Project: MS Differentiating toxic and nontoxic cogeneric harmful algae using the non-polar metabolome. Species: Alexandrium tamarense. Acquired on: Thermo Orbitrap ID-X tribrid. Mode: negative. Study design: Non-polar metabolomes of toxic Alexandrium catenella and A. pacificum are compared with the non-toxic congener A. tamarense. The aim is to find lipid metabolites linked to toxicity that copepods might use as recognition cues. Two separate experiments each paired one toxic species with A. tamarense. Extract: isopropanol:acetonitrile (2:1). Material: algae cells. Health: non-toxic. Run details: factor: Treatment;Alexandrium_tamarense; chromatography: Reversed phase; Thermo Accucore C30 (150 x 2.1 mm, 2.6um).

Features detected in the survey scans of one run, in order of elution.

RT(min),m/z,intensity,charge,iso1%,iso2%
5.47,276.992,1.1e5,-,-,-
5.47,987.542,9.9e4,-,-,-
5.47,1851.056,9.2e4,-,-,-
5.47,703.497,7.7e4,-,-,-
5.47,683.032,7.7e4,-,-,-
5.47,665.042,7.6e4,-,-,-
5.48,1039.518,2.8e5,-,-,-
5.48,701.492,2.5e5,-,-,-
5.48,467.284,2.4e5,1,18,-
5.48,1289.905,2.4e5,1,95,-
5.48,1041.581,1.9e5,1,57,-
5.48,981.523,1.6e5,1,64,-
5.48,1012.574,1.6e5,-,-,-
5.48,1305.900,1.1e5,1,107,63
5.48,972.568,1.0e5,-,-,-
5.48,1295.893,7.7e4,-,-,-
5.48,1877.042,7.6e4,-,-,-
5.48,1762.094,1.9e5,1,118,77
5.48,242.987,9.6e4,-,-,-
5.49,754.531,3.0e5,-,-,-
5.49,826.501,1.5e5,-,-,-
5.49,1011.571,1.4e5,-,-,-
5.49,1380.021,1.4e5,1,66,-
5.49,1131.603,1.3e5,1,75,-
5.49,1127.482,1.1e5,1,62,-
5.49,1273.874,9.0e4,-,-,-
5.50,633.557,4.8e5,1,43,-
5.50,827.539,4.0e5,1,52,31
5.50,823.515,3.3e5,1,45,-
5.50,293.176,2.3e5,-,-,-
5.50,1274.877,1.2e5,-,-,-
5.50,264.991,8.3e4,-,-,-
5.51,880.578,1.3e5,-,-,-
5.51,1019.501,1.0e5,1,89,-
5.51,854.558,9.2e4,-,-,-
5.51,761.605,8.9e4,1,59,-
5.51,822.519,8.8e4,-,-,-
5.51,247.000,8.1e4,-,-,-
5.52,299.099,3.6e5,-,-,-
5.52,951.545,3.4e5,1,81,28
5.52,345.104,1.7e5,-,-,-
5.52,697.048,7.8e4,-,-,-
5.53,248.961,2.1e5,-,-,-
5.53,174.956,1.2e5,-,-,-
5.54,949.563,9.2e4,1,80,-
5.55,501.036,8.9e4,-,-,-
5.55,433.012,7.7e4,-,-,-
5.56,212.911,9.2e4,-,-,-
5.57,323.013,1.2e5,-,-,-
5.57,368.999,8.5e4,-,-,-
5.58,884.564,1.7e5,1,50,-
5.58,1035.532,1.7e5,1,75,-
5.58,405.017,1.4e5,-,-,-
5.58,1009.555,1.3e5,1,89,-
5.58,465.018,9.3e4,-,-,-
5.59,969.551,4.8e5,1,29,-
5.59,447.027,9.5e4,-,-,-
5.59,645.495,9.4e4,-,-,-
5.59,194.989,8.3e4,-,-,-
5.60,696.471,1.9e5,-,-,-
5.60,789.565,1.8e5,1,45,-
5.60,787.594,1.0e5,1,45,-
5.60,759.488,9.4e4,-,-,-
5.60,677.479,8.3e4,-,-,-
5.60,250.995,7.9e4,-,-,-
5.60,351.008,7.6e4,-,-,-
5.60,628.484,4.8e5,1,24,-
5.60,691.500,3.6e5,1,43,-
5.60,1153.942,2.9e5,1,66,-
5.60,1018.513,1.9e5,1,48,-
5.60,745.610,1.8e5,1,50,-
5.60,241.011,1.0e5,-,-,-
5.60,1003.485,9.8e4,1,71,-
5.60,485.005,9.1e4,-,-,-
5.60,1156.651,7.6e4,-,-,-
5.61,1088.664,2.7e5,1,66,28
5.62,1010.648,8.5e4,-,-,-
5.63,1929.371,1.5e5,1,70,34
5.63,610.541,1.3e5,1,38,-
5.63,505.011,9.2e4,-,-,-
5.63,305.023,8.3e4,-,-,-
5.64,986.558,1.3e5,-,-,-
5.64,583.038,8.9e4,-,-,-
5.65,942.661,2.9e5,1,61,-
5.65,1121.694,8.8e4,-,-,-
5.66,1928.367,1.2e5,-,-,-
5.68,682.563,4.4e5,1,47,11
5.68,1006.003,2.9e5,1,63,26
5.68,987.561,1.1e5,-,-,-
5.68,611.489,8.7e4,-,-,-
5.68,759.626,8.0e4,-,-,-
5.69,654.500,2.1e5,-,-,-
5.69,985.474,1.3e5,1,75,-
5.69,737.536,1.1e5,-,-,-
5.69,981.560,9.2e4,1,77,-
5.70,830.592,3.8e5,1,49,-
5.70,993.560,1.2e5,1,69,-
5.70,595.542,1.2e5,1,44,-
5.70,703.494,8.7e4,-,-,-
5.71,593.487,4.7e5,1,36,-
